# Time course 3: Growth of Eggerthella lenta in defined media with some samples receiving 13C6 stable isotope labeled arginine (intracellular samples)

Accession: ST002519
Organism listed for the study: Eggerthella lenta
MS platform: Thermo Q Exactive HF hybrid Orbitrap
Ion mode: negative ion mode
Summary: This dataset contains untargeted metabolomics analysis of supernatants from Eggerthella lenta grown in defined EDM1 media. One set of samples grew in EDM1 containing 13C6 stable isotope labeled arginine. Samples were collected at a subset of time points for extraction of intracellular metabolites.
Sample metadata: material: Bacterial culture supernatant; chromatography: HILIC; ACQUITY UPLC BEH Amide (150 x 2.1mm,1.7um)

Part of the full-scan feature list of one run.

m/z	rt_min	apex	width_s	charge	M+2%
411.8814	10.15	8.4e3	20	-	-
406.8470	10.15	7.2e3	27	-	-
242.1764	10.15	7.1e3	9	-	-
226.9661	10.16	3.5e4	24	-	-
145.9417	10.16	1.8e4	24	-	-
130.9837	10.16	1.5e4	21	-	-
210.9501	10.16	1.1e4	25	-	-
128.0376	10.16	1.1e4	11	-	-
114.9889	10.16	8.9e3	25	-	-
362.9414	10.16	8.8e3	11	-	-
159.9791	10.17	2.9e4	25	-	-
202.9066	10.17	8.1e3	11	-	-
151.0401	10.17	6.9e3	24	-	-
303.9133	10.17	6.9e3	24	-	-
144.9568	10.19	1.8e4	22	-	-
240.9111	10.19	8.0e3	41	-	-
213.0730	10.19	7.6e3	3	-	-
146.0248	10.19	7.4e3	12	-	-
146.9978	10.20	1.9e4	16	-	-
367.9066	10.20	7.1e3	10	-	-
192.9590	10.21	9.2e3	22	-	-
248.9004	10.21	7.4e3	3	-	-
116.0131	10.22	1.2e4	7	-	-
304.9089	10.22	1.0e4	20	-	-
170.0460	10.22	8.4e3	29	-	-
138.0197	10.22	8.3e3	36	-	-
100.9154	10.24	1.6e4	14	-	-
112.9636	10.24	1.4e4	13	-	-
128.0095	10.24	1.2e4	7	-	-
243.9564	10.24	1.1e4	12	-	-
135.9023	10.24	8.8e3	14	-	-
191.9284	10.24	7.5e3	16	-	-
119.9242	10.24	7.4e3	6	-	-
160.9761	10.25	3.0e4	31	-	-
371.9014	10.25	8.5e3	14	-	-
237.8978	10.25	8.3e3	45	-	-
229.9011	10.26	3.3e4	21	-	-
146.9342	10.26	2.1e4	11	-	-
173.9700	10.26	1.3e4	15	-	-
116.0373	10.26	1.0e4	14	-	-
186.1137	10.26	9.4e3	27	-	-
233.9363	10.26	8.9e3	35	-	-
119.0237	10.28	8.9e3	29	-	-
78.9860	10.28	7.2e3	24	-	-
201.9577	10.28	7.1e3	15	-	-
157.0982	10.28	7.0e3	5	-	-
358.8416	10.29	7.3e3	9	-	-
115.9273	10.31	1.6e4	8	-	-
146.9726	10.31	1.2e4	6	-	-
92.0070	10.33	6.5e4	23	-	-
213.0731	10.35	7.4e3	19	-	-
90.9883	10.36	4.8e4	10	-	-
115.9159	10.36	1.2e4	5	-	-
128.0094	10.36	1.1e4	6	-	-
105.9894	10.36	7.7e3	5	-	-
138.8601	10.36	7.4e3	7	-	-
192.9001	10.38	3.7e4	78	-	-
116.9960	10.38	1.8e4	21	-	-
116.0130	10.38	1.0e4	6	-	-
182.8714	10.38	8.3e3	37	-	-
212.0635	10.38	8.2e3	6	-	-
163.9135	10.38	7.3e3	36	-	-
116.9235	10.38	7.0e3	6	-	-
91.0188	10.39	4.0e4	4	-	-
115.9253	10.39	1.6e4	13	-	-
91.0302	10.39	1.1e4	6	-	-
119.0248	10.39	8.8e3	31	-	-
183.0823	10.39	7.8e3	46	-	-
95.9762	10.39	7.6e3	6	-	-
216.8763	10.39	7.5e3	8	-	-
100.0404	10.39	7.0e3	30	-	-
91.0094	10.39	7.0e3	5	-	-
144.8927	10.40	1.3e4	6	-	-
173.0820	10.40	9.5e3	24	-	-
292.8702	10.40	8.2e3	15	-	-
388.8421	10.40	8.1e3	47	-	-
91.0200	10.41	4.6e4	5	-	-
174.9297	10.41	2.1e4	33	-	-
116.9525	10.41	2.0e4	29	-	-
378.9187	10.41	1.9e4	40	-	-
117.0213	10.41	1.6e4	6	-	-
390.8743	10.41	1.5e4	32	-	-
161.9030	10.41	1.4e4	29	-	-
113.0077	10.41	1.3e4	53	-	-
212.1298	10.41	1.3e4	39	-	-
327.9214	10.41	1.2e4	31	-	-
118.0298	10.41	1.1e4	27	-	-
356.9242	10.41	8.8e3	18	-	-
146.9607	10.43	2.9e4	4	-	-
116.0578	10.43	1.1e4	74	-	-
128.0376	10.43	7.4e3	8	-	-
268.8685	10.44	1.1e4	39	-	-
316.8973	10.44	9.4e3	44	-	-
174.9459	10.48	7.8e3	8	-	-
288.9367	10.49	2.1e4	22	-	-
466.8171	10.49	1.2e4	46	-	-
308.9071	10.49	7.4e3	18	-	-
171.9318	10.50	5.8e4	67	-	-
119.9075	10.50	5.6e4	45	-	-
372.9017	10.50	5.6e4	24	-	-
310.9312	10.50	4.7e4	48	-	-
259.9338	10.50	2.5e4	42	-	-
115.9447	10.50	2.3e4	3	-	-
175.0005	10.50	2.2e4	3	-	-
121.9046	10.50	1.7e4	34	-	-
101.9414	10.50	1.7e4	14	-	-
147.0001	10.50	1.6e4	3	-	-
130.9365	10.50	1.6e4	35	-	-
145.9311	10.50	1.5e4	65	-	-
147.9469	10.50	1.5e4	30	-	-
113.0085	10.50	1.0e4	5	-	-
166.8946	10.50	9.9e3	56	-	-
398.8264	10.50	8.3e3	15	-	-
166.9243	10.50	7.3e3	43	-	-
175.9246	10.52	4.0e4	49	-	-
174.9130	10.52	2.4e4	31	-	-
164.9272	10.52	2.3e4	36	-	-
314.8741	10.52	1.2e4	20	-	-
78.9860	10.52	8.3e3	11	-	-
305.9178	10.52	7.8e3	18	-	-
146.9613	10.53	4.6e4	19	-	-
246.8865	10.53	2.7e4	31	-	-
365.8844	10.53	1.5e4	24	-	-
130.9662	10.53	1.0e4	29	-	-
534.8047	10.53	9.8e3	34	-	-
232.9148	10.53	8.9e3	38	-	-
116.9336	10.54	9.5e3	12	-	-
302.8991	10.54	8.4e3	29	-	-
520.8328	10.54	8.0e3	7	-	-
468.8175	10.54	7.4e3	22	-	-
91.0200	10.55	4.7e4	7	-	-
146.9989	10.55	1.8e4	34	-	-
212.1333	10.55	1.5e4	29	-	-
173.9673	10.55	1.5e4	29	-	-
229.9729	10.55	1.1e4	16	-	-
586.8198	10.55	9.7e3	33	-	-
215.0100	10.55	8.8e3	82	-	-
258.9040	10.55	8.7e3	33	-	-
174.9975	10.57	2.6e4	8	-	-
456.8619	10.57	1.8e4	49	-	-
518.8323	10.57	1.7e4	18	-	-
146.9686	10.57	1.6e4	11	-	-
310.8578	10.57	1.3e4	39	-	-
452.8456	10.57	9.5e3	18	-	-
279.8569	10.57	8.3e3	26	-	-
508.8765	10.57	8.2e3	29	-	-
100.9352	10.57	7.1e3	8	-	-
248.9096	10.58	1.6e4	20	-	-
85.9466	10.58	1.2e4	41	-	-
101.9242	10.58	1.1e4	38	-	-
230.8741	10.58	8.0e3	11	-	-
149.0244	10.58	7.0e3	18	-	-
178.9491	10.59	4.9e4	30	-	-
174.9155	10.59	2.4e4	12	-	-
502.8598	10.59	2.0e4	14	-	-
116.9063	10.59	1.8e4	12	-	-
91.0011	10.59	1.7e4	9	-	-
173.8860	10.59	1.3e4	5	-	-
310.8801	10.59	9.6e3	17	-	-
125.0356	10.59	8.4e3	64	-	-
208.9170	10.59	7.2e3	33	-	-
392.8697	10.59	6.9e3	18	-	-
146.9614	10.61	3.9e4	17	-	-
194.8974	10.61	1.5e4	50	-	-
212.0161	10.61	1.3e4	5	-	-
389.8920	10.61	1.1e4	28	-	-
294.9151	10.61	8.8e3	23	-	-
100.9261	10.62	3.3e4	64	-	-
226.9276	10.62	2.7e4	33	-	-
146.9344	10.62	1.9e4	10	-	-
208.9364	10.62	1.5e4	42	-	-
128.0095	10.62	1.0e4	13	-	-
227.8792	10.62	9.3e3	17	-	-
318.8912	10.62	8.6e3	35	-	-
186.0771	10.62	8.2e3	10	-	-
214.0812	10.62	8.1e3	53	-	-
173.9696	10.63	1.5e4	19	-	-
115.9155	10.63	9.8e3	9	-	-
226.9007	10.63	8.7e3	73	-	-
458.8627	10.63	7.4e3	30	-	-
388.8743	10.64	3.9e4	42	-	-
231.8713	10.64	3.3e4	88	-	-
164.8975	10.64	2.6e4	57	-	-
321.9044	10.64	2.3e4	21	-	-
434.8720	10.64	2.0e4	19	-	-
570.8472	10.64	1.3e4	17	-	-
324.8821	10.64	1.2e4	18	-	-
119.0245	10.64	9.3e3	18	-	-
100.9531	10.64	8.6e3	5	-	-
321.8892	10.64	7.4e3	32	-	-
90.9884	10.66	4.5e4	7	-	-
440.8891	10.66	3.2e4	20	-	-
322.8869	10.66	2.5e4	34	-	-
91.0077	10.66	2.3e4	5	-	-
450.8449	10.66	2.1e4	28	-	-
115.8987	10.66	2.1e4	12	-	-
337.8770	10.66	2.0e4	27	-	-
327.8594	10.66	1.5e4	49	-	-
378.8456	10.66	8.4e3	29	-	-
325.8624	10.70	3.5e4	49	-	-
